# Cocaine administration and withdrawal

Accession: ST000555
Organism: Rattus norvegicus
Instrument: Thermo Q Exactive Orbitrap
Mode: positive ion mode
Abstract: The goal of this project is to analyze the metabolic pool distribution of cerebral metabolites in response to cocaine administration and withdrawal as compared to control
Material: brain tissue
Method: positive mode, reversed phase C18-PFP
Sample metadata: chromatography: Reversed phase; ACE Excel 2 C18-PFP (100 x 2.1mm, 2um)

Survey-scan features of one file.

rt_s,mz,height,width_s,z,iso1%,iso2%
237,984.9,6.2e4,4,-,-,-
237,844.9,4.5e4,1,-,-,-
237,914.3,4.0e4,4,-,-,-
237,983.3,3.8e4,8,1,95,-
237,749.7,3.8e4,3,-,-,-
237,802.4,3.6e4,4,-,-,-
237,906.1,3.5e4,4,-,-,-
237,667.6,3.5e4,2,-,-,-
237,930.5,3.2e4,4,-,-,-
237,534.0,1.3e5,2,-,-,-
237,912.6,1.3e5,2,-,-,-
237,525.1,6.9e4,1,-,-,-
237,904.6,6.9e4,3,-,-,-
237,903.6,5.4e4,3,-,-,-
237,516.3,4.7e4,2,1,33,-
237,969.1,4.3e4,4,-,-,-
237,317.2,4.2e4,2,-,-,-
237,810.2,3.9e4,4,-,-,-
237,976.9,3.7e4,5,-,-,-
237,220.1,1.1e5,2,-,-,-
237,856.0,6.6e4,4,-,-,-
237,813.7,5.4e4,3,-,-,-
237,901.3,4.4e4,4,-,-,-
237,931.3,4.0e4,7,-,-,-
237,870.0,3.9e4,3,-,-,-
237,858.9,3.9e4,5,-,-,-
237,886.9,3.8e4,2,-,-,-
237,840.6,3.6e4,1,-,-,-
237,820.2,3.4e4,3,-,-,-
237,536.1,3.3e4,3,-,-,-
237,910.1,3.3e4,2,-,-,-
238,203.1,5.6e4,4,-,-,-
238,305.2,4.2e4,2,-,-,-
238,787.7,4.0e4,2,-,-,-
238,843.2,3.5e4,5,-,-,-
238,810.5,3.4e4,3,-,-,-
238,841.6,7.1e4,2,1,72,-
238,830.7,6.3e4,3,1,71,-
238,853.8,3.8e4,4,-,-,-
238,902.0,3.8e4,4,-,-,-
